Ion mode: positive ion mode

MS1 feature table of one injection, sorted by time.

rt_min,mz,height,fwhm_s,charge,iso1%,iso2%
0.06,258.889,9.4e0,4,-,-,-
0.11,128.951,3.4e1,9,-,-,-
0.11,139.970,1.7e1,3,-,-,-
0.13,241.887,7.1e0,4,-,-,-
0.14,149.952,6.1e0,3,-,-,-
0.14,111.026,7.1e0,3,-,-,-
0.18,112.960,1.1e1,5,-,-,-
0.19,102.013,6.7e0,5,-,-,-
0.19,145.926,2.0e1,8,-,-,-
0.20,114.967,1.5e1,8,-,-,-
0.20,182.984,1.4e1,4,-,-,-
0.22,263.864,5.1e0,7,-,-,-
0.23,111.028,1.1e1,2,-,-,-
0.24,128.954,3.7e1,4,-,-,-
0.25,158.005,1.6e1,10,-,-,-
0.26,115.969,6.1e0,4,-,-,-
0.28,135.943,1.5e1,10,-,-,-
0.29,139.960,8.1e0,5,-,-,-
0.30,100.940,5.1e0,4,-,-,-
0.30,115.966,8.1e0,2,-,-,-
0.31,158.007,1.8e1,2,-,-,-
0.31,142.967,1.2e1,3,-,-,-
0.31,139.966,1.2e1,7,-,-,-
0.33,118.944,1.6e1,6,-,-,-
0.33,154.966,7.1e0,6,-,-,-
0.36,130.969,4.3e1,8,-,-,-
0.36,112.959,1.2e1,5,-,-,-
0.36,101.965,5.1e0,8,-,-,-
0.36,453.786,9.1e0,3,-,-,-
0.36,102.089,5.1e0,9,-,-,-
0.37,128.951,3.9e1,24,-,-,-
0.37,163.936,5.1e0,4,-,-,-
0.38,102.013,7.1e0,4,-,-,-
0.38,106.991,6.1e0,5,-,-,-
0.40,113.966,4.9e1,6,-,-,-
0.41,186.959,2.4e1,5,-,-,-
0.41,135.947,1.6e1,5,-,-,-
0.41,112.956,8.1e0,4,-,-,-
0.42,158.001,2.0e1,7,-,-,-
0.44,117.938,2.6e1,11,-,-,-
0.45,117.934,2.6e1,10,-,-,-
0.45,118.942,1.3e1,9,-,-,-
0.46,130.965,4.3e1,5,-,-,-
0.47,114.957,6.4e0,4,-,-,-
0.50,140.996,6.1e0,3,-,-,-
0.50,102.089,5.1e0,3,-,-,-
0.51,107.953,1.2e1,10,-,-,-
0.52,112.961,1.0e1,3,-,-,-
0.52,126.952,5.1e0,4,-,-,-
0.57,117.935,3.1e1,8,-,-,-
0.58,139.964,1.0e1,6,-,-,-
0.58,135.945,1.5e1,8,-,-,-
0.61,100.932,6.1e0,3,-,-,-
0.62,114.972,1.0e1,3,-,-,-
0.62,275.888,5.1e0,5,-,-,-
0.63,130.968,3.8e1,9,-,-,-
0.63,115.973,5.0e0,4,-,-,-
0.63,102.015,9.1e0,5,-,-,-
0.64,139.026,8.7e0,5,-,-,-
0.64,106.987,7.1e0,4,-,-,-
0.66,146.164,3.3e1,4,-,-,-
0.66,101.967,7.1e0,5,-,-,-
0.67,143.957,2.3e1,2,-,-,-
0.68,129.137,1.0e1,3,-,-,-
0.69,585.899,6.1e0,3,-,-,-
0.70,670.825,4.6e1,3,-,-,-
0.70,256.944,4.4e1,3,-,-,-
0.70,270.949,3.7e1,3,-,-,-
0.70,700.784,3.5e1,3,-,-,-
0.70,233.922,2.0e1,3,-,-,-
0.70,481.850,1.6e1,3,-,-,-
0.70,612.873,1.5e1,3,-,-,-
0.70,484.850,8.1e0,3,-,-,-
0.71,671.832,5.1e1,3,-,-,-
0.71,672.828,5.0e1,2,-,-,-
0.71,129.036,3.7e1,4,-,-,-
0.71,296.944,3.0e1,3,-,-,-
0.71,132.998,2.9e1,3,-,-,-
0.71,327.896,2.7e1,2,-,-,-
0.71,123.042,2.6e1,3,-,-,-
0.71,475.779,2.4e1,4,-,-,-
0.71,272.944,1.9e1,3,-,-,-
0.71,556.841,1.9e1,3,-,-,-
0.71,151.952,1.7e1,4,-,-,-
0.72,100.024,3.5e1,4,-,-,-
0.72,130.021,1.8e1,4,-,-,-
0.73,116.986,1.4e1,3,-,-,-
0.78,950.550,4.7e1,4,-,-,-
0.78,866.584,4.5e1,3,-,-,-
0.78,1375.338,3.5e1,3,-,-,-
0.79,1080.481,4.8e1,3,-,-,-
0.79,1383.335,4.1e1,3,-,-,-
0.85,120.066,4.2e1,3,-,-,-
0.85,560.185,1.4e1,4,-,-,-
0.87,177.065,3.6e1,3,-,-,-
0.87,203.052,3.4e1,4,-,-,-
0.88,145.051,2.9e1,3,-,-,-
0.89,116.041,2.4e1,3,-,-,-
0.90,569.040,1.2e1,3,-,-,-
0.91,247.048,2.9e1,4,-,-,-
0.92,189.040,2.1e1,4,-,-,-
0.94,432.167,4.8e1,5,-,-,-
0.94,204.089,3.2e1,4,-,-,-
0.94,106.050,1.7e1,6,-,-,-
0.94,146.049,1.7e1,3,-,-,-
0.95,690.184,3.8e1,3,-,-,-
0.95,115.040,3.6e1,3,-,-,-
0.95,1227.369,3.6e1,2,-,-,-
0.95,1049.307,3.0e1,3,-,-,-
0.95,1067.287,2.3e1,4,-,-,-
0.96,713.187,4.9e1,3,-,-,-
0.96,370.074,3.0e1,3,-,-,-
0.96,112.051,2.9e1,3,-,-,-
0.96,696.715,2.5e1,4,-,-,-
0.96,525.667,1.6e1,3,-,-,-
0.96,414.047,4.6e1,4,-,-,-
0.96,542.129,4.5e1,4,-,-,-
0.96,134.044,3.9e1,6,-,-,-
0.96,455.114,3.6e1,3,-,-,-
0.96,577.102,3.5e1,4,-,-,-
0.96,1178.235,2.1e1,4,1,105,-
0.97,414.039,4.2e1,4,-,-,-
0.97,777.120,2.1e1,4,-,-,-
0.97,128.072,1.4e1,3,-,-,-
0.98,776.098,3.1e1,5,-,-,-
0.98,1202.224,1.6e1,4,-,-,-
0.98,1217.202,1.2e1,2,-,-,-
0.99,797.113,2.1e1,4,-,-,-
1.00,859.105,4.6e1,3,-,-,-
1.01,460.196,5.1e1,4,-,-,-
1.01,219.100,2.2e1,7,-,-,-
1.01,463.059,1.8e1,4,-,-,-
1.01,839.133,2.1e1,4,-,-,-
1.01,537.079,1.1e1,4,-,-,-
1.02,397.048,3.0e1,4,-,-,-
1.04,104.069,9.6e0,4,-,-,-
1.05,261.043,3.1e1,3,-,-,-
1.06,113.962,1.6e1,2,-,-,-
1.07,102.051,8.0e0,5,-,-,-
1.07,205.950,2.5e1,8,-,-,-
1.07,285.916,1.2e1,5,-,-,-
1.08,115.037,1.2e1,5,-,-,-
1.08,332.964,9.1e0,4,-,-,-
1.09,138.050,1.4e1,6,-,-,-
1.09,837.092,8.1e0,4,-,-,-
1.10,275.990,3.5e1,3,-,-,-
1.10,321.961,2.7e1,4,-,-,-
1.10,225.015,5.3e0,5,-,-,-
1.11,531.058,1.4e1,5,-,-,-
1.11,159.946,1.2e1,6,-,-,-
1.11,129.018,8.0e0,3,-,-,-
1.11,203.045,7.1e0,6,-,-,-
1.12,277.024,3.6e1,4,-,-,-
1.12,157.017,2.3e1,7,-,-,-
1.12,229.970,1.8e1,6,-,-,-
1.12,334.966,1.4e1,6,-,-,-
1.12,143.038,8.1e0,4,-,-,-
1.12,322.970,3.1e1,5,-,-,-
1.13,321.972,2.3e1,5,-,-,-
1.13,292.996,1.3e1,4,-,-,-
1.13,111.041,1.1e1,3,-,-,-
1.14,382.077,4.2e1,4,-,-,-
1.14,129.044,7.4e0,8,-,-,-
1.14,101.022,6.1e0,3,-,-,-
1.15,130.969,1.7e1,3,-,-,-
1.16,363.003,3.3e1,4,-,-,-
1.16,189.038,1.4e1,7,-,-,-
1.16,233.978,7.1e0,5,-,-,-
1.18,276.117,2.0e1,6,-,-,-
1.18,147.078,1.9e1,7,-,-,-
1.19,115.041,1.1e1,5,-,-,-
1.20,113.964,2.7e1,12,-,-,-
1.22,130.968,2.3e1,3,-,-,-
1.23,158.960,3.0e1,6,-,-,-
1.23,382.087,2.1e1,5,-,-,-
1.23,114.971,1.1e1,8,-,-,-
1.23,358.971,5.1e0,4,-,-,-
1.23,189.031,9.1e0,3,-,-,-
1.23,111.027,5.1e0,4,-,-,-
1.24,145.055,8.1e0,5,-,-,-
1.25,275.991,2.9e1,7,-,-,-
1.25,157.021,1.1e1,5,-,-,-
1.25,277.963,7.1e0,5,-,-,-
1.26,152.059,4.7e1,4,-,-,-
1.26,396.034,2.3e1,4,-,-,-
1.26,202.948,7.1e0,3,-,-,-
1.26,179.077,5.1e0,5,-,-,-
1.29,460.205,1.8e1,3,-,-,-
1.29,143.956,1.0e1,3,-,-,-
1.29,268.980,5.1e0,5,-,-,-
1.30,189.041,1.8e1,3,-,-,-
1.30,101.022,1.4e1,4,-,-,-
1.30,410.974,7.1e0,3,-,-,-
1.31,136.064,3.9e1,3,-,-,-
1.31,175.112,8.1e0,4,-,-,-
1.32,128.952,2.8e1,10,-,-,-
1.32,186.957,1.1e1,4,-,-,-
1.32,173.088,5.1e0,4,-,-,-
1.33,158.963,3.4e1,6,-,-,-
1.33,161.093,3.1e1,2,-,-,-
1.33,127.037,1.2e1,6,-,-,-
1.35,263.018,2.7e1,5,-,-,-
1.35,104.107,2.4e1,4,1,8,-
1.36,158.960,4.0e1,8,-,-,-
1.36,322.075,1.4e1,5,-,-,-
1.37,242.986,2.5e1,6,-,-,-
1.37,135.949,7.1e0,6,-,-,-
1.38,189.046,1.3e1,3,-,-,-
1.38,233.974,7.1e0,5,-,-,-
1.39,113.963,3.6e1,8,-,-,-
1.39,143.034,1.3e1,5,-,-,-
1.39,112.955,7.1e0,5,-,-,-
1.40,101.024,6.1e0,4,-,-,-
1.41,130.966,2.7e1,15,-,-,-
1.41,148.061,1.6e1,5,-,-,-
1.41,115.042,1.1e1,5,-,-,-
1.41,102.013,5.1e0,4,-,-,-
1.43,152.052,1.1e1,4,-,-,-
1.43,102.088,6.1e0,8,-,-,-
1.44,269.969,1.4e1,2,-,-,-
1.44,145.012,9.1e0,4,-,-,-
1.44,102.054,7.8e0,2,-,-,-
1.45,128.950,2.4e1,6,-,-,-
1.46,186.958,1.5e1,7,-,-,-
1.46,259.968,1.0e1,4,-,-,-
1.48,125.025,4.6e1,4,-,-,-
1.48,130.048,2.1e1,6,-,-,-
1.48,223.067,5.1e0,3,-,-,-
1.49,247.128,3.2e1,4,-,-,-
1.49,143.032,3.0e1,4,-,-,-
1.49,673.175,1.9e1,5,-,-,-
1.49,137.045,1.4e1,4,-,-,-
1.49,115.035,7.1e0,9,-,-,-
1.50,189.123,2.5e1,3,-,-,-
1.50,405.985,2.3e1,4,-,-,-
1.50,148.058,1.3e1,4,-,-,-
1.50,349.043,9.1e0,4,-,-,-
1.51,230.996,2.5e1,4,-,-,-
1.51,256.124,2.1e1,3,-,-,-
1.51,323.073,8.1e0,6,-,-,-
1.51,157.012,3.7e1,4,-,-,-
1.51,111.008,3.4e1,4,-,-,-
1.51,263.954,2.6e1,4,-,-,-
1.51,147.024,2.4e1,4,-,-,-
1.51,568.129,6.1e0,4,-,-,-
1.52,104.108,1.4e1,4,-,-,-
1.52,143.953,1.2e1,5,-,-,-
1.53,158.963,4.6e1,9,-,-,-
1.53,346.124,2.6e1,5,-,-,-
1.53,127.037,1.0e1,4,-,-,-
1.53,332.138,9.1e0,5,-,-,-
1.53,281.050,8.1e0,4,-,-,-
1.53,111.974,6.6e0,3,-,-,-
1.54,113.963,3.1e1,9,-,-,-
1.55,113.967,3.4e1,11,-,-,-
1.56,130.969,3.0e1,4,-,-,-
1.56,128.950,2.9e1,5,-,-,-
1.57,128.953,3.3e1,5,-,-,-
1.57,146.940,5.1e0,4,-,-,-
1.57,129.961,5.1e0,3,-,-,-
1.58,130.966,3.7e1,5,-,-,-
1.58,256.129,1.9e1,4,-,-,-
1.59,145.933,1.5e1,6,-,-,-
1.60,130.051,4.4e1,5,-,-,-
1.60,157.015,7.3e0,4,-,-,-
1.61,263.954,8.1e0,5,-,-,-
1.61,242.977,7.1e0,4,-,-,-
1.61,230.966,5.1e0,4,-,-,-
1.62,170.083,1.9e1,6,-,-,-
1.62,107.951,9.1e0,5,-,-,-
1.63,104.107,1.0e1,8,-,-,-
1.63,643.165,8.5e0,4,-,-,-
1.63,201.951,7.1e0,6,-,-,-
1.66,135.952,8.1e0,5,-,-,-
1.67,117.938,1.3e1,8,-,-,-
1.69,111.027,1.0e1,4,-,-,-
1.70,322.086,5.1e1,9,-,-,-
1.70,139.963,5.9e0,7,-,-,-
1.71,229.165,1.1e1,4,-,-,-
1.71,118.944,8.1e0,5,-,-,-
1.71,161.056,5.1e0,6,-,-,-
1.72,130.006,1.1e1,3,-,-,-
1.72,305.969,8.1e0,3,-,-,-
1.73,124.050,2.0e1,4,-,-,-
1.73,121.063,1.4e1,6,-,-,-
1.73,113.965,2.9e1,8,-,-,-
1.73,129.019,8.0e0,4,-,-,-
1.74,127.042,5.1e0,4,-,-,-
1.75,128.951,4.1e1,12,-,-,-
1.76,127.042,5.1e0,4,-,-,-
1.78,158.004,1.8e1,4,-,-,-
1.78,114.973,1.4e1,15,-,-,-
1.80,145.933,2.2e1,3,-,-,-
1.81,145.949,9.7e0,4,-,-,-
1.83,644.156,1.4e1,3,-,-,-
1.83,278.575,8.1e0,5,-,-,-
1.84,113.968,3.5e1,5,-,-,-
1.84,111.973,7.1e0,4,-,-,-
1.84,157.009,5.1e0,4,-,-,-
1.84,115.041,5.5e0,5,-,-,-
1.87,145.011,1.2e1,3,-,-,-
1.87,104.100,5.1e0,5,-,-,-
1.89,666.068,5.1e1,3,-,-,-
1.89,538.123,4.5e1,3,-,-,-
1.89,615.153,4.5e1,2,-,-,-
1.89,119.048,3.9e1,2,-,-,-
1.89,409.084,2.0e1,4,-,-,-
1.89,668.068,1.4e1,3,-,-,-
1.89,275.565,4.7e1,3,-,-,-
1.89,616.147,1.2e1,3,-,-,-
1.89,309.086,1.2e1,4,-,-,-
1.89,171.999,8.1e0,5,-,-,-
1.89,187.964,7.1e0,4,-,-,-
1.89,131.049,6.1e0,4,-,-,-
1.90,269.157,4.8e1,4,-,-,-
1.90,113.966,4.3e1,4,-,-,-
1.90,213.978,3.3e1,3,-,-,-
1.90,486.117,1.6e1,4,-,-,-
1.90,215.972,1.6e1,3,-,-,-
1.90,287.977,1.2e1,4,-,-,-
1.90,213.118,1.2e1,6,-,-,-
1.90,219.052,1.1e1,7,-,-,-
1.91,152.056,3.1e1,3,-,-,-
1.92,111.018,8.1e0,5,-,-,-
1.93,113.962,4.4e1,9,-,-,-
1.93,142.051,3.1e1,4,-,-,-
1.93,241.156,2.8e1,5,-,-,-
1.93,118.087,8.1e0,3,-,-,-
1.94,141.959,4.6e1,5,-,-,-
1.94,143.050,5.1e0,5,-,-,-
1.95,158.002,1.3e1,4,-,-,-
1.95,245.065,1.0e1,3,-,-,-
1.95,140.954,5.1e0,5,-,-,-
1.98,112.960,9.1e0,7,-,-,-
1.98,163.934,5.1e0,3,-,-,-
1.99,186.957,2.4e1,5,-,-,-
1.99,140.995,6.1e0,4,-,-,-
2.00,104.102,5.1e0,2,-,-,-
2.00,307.579,1.2e1,5,-,-,-
2.01,159.965,1.0e1,5,-,-,-
2.01,111.976,7.6e0,4,-,-,-
2.01,145.043,5.1e0,3,-,-,-
2.04,307.081,2.6e1,5,-,-,-
2.04,130.003,4.8e0,4,-,-,-
2.05,116.069,2.7e1,5,-,-,-
2.06,158.000,1.6e1,3,-,-,-
2.06,130.009,1.1e1,3,-,-,-
2.07,284.092,2.9e1,4,-,-,-
2.08,171.145,6.1e0,5,-,-,-
2.10,114.971,1.8e1,11,-,-,-
2.11,143.956,1.2e1,3,-,-,-
2.12,346.112,4.1e1,2,-,-,-
2.12,102.094,8.1e0,9,-,-,-
2.14,139.025,6.1e0,5,-,-,-
2.15,117.934,1.4e1,9,-,-,-
2.15,115.963,7.1e0,5,-,-,-
2.16,186.957,2.6e1,5,-,-,-
2.18,123.045,1.3e1,4,-,-,-
2.18,112.017,5.1e0,3,-,-,-
2.19,130.967,4.7e1,28,-,-,-
2.19,478.099,1.6e1,4,-,-,-
2.19,143.961,1.2e1,6,-,-,-
2.21,154.986,7.1e0,4,-,-,-
2.22,112.958,1.3e1,12,-,-,-
2.22,303.885,7.1e0,6,-,-,-
2.23,158.000,2.5e1,10,-,-,-
2.26,102.092,7.1e0,8,-,-,-
2.27,159.973,7.1e0,3,-,-,-
2.28,114.975,1.4e1,4,-,-,-
2.29,100.509,7.1e0,12,-,-,-
2.30,186.958,2.5e1,4,-,-,-
2.31,128.952,4.5e1,27,-,-,-
2.31,111.980,1.3e1,6,-,-,-
2.31,112.014,8.1e0,5,-,-,-
2.31,115.961,7.7e0,6,-,-,-
2.31,253.125,6.1e0,2,-,-,-
2.32,538.129,4.4e1,3,-,-,-
2.32,111.984,1.2e1,4,-,-,-
2.32,156.967,1.0e1,8,-,-,-
2.33,142.960,7.6e0,5,-,-,-
2.33,117.960,6.0e0,5,-,-,-
2.34,130.968,4.2e1,5,-,-,-
2.34,154.959,5.3e0,4,-,-,-
2.36,102.018,1.1e1,6,-,-,-
2.37,130.008,1.3e1,4,-,-,-
2.39,138.975,5.1e0,8,-,-,-
2.40,158.009,2.4e1,4,-,-,-
2.40,140.955,6.1e0,5,-,-,-
2.41,111.021,2.7e1,19,-,-,-
2.44,110.020,7.1e0,5,-,-,-
2.44,184.980,5.9e0,5,-,-,-
2.44,116.067,5.1e0,2,-,-,-
2.45,145.931,1.5e1,6,-,-,-
2.45,184.989,5.1e0,5,-,-,-
2.48,186.959,3.2e1,9,-,-,-
2.49,117.956,8.8e0,5,-,-,-
2.50,116.072,1.2e1,4,-,-,-
2.51,130.965,4.9e1,8,-,-,-
2.51,169.971,8.1e0,7,-,-,-
2.51,110.026,6.1e0,3,-,-,-
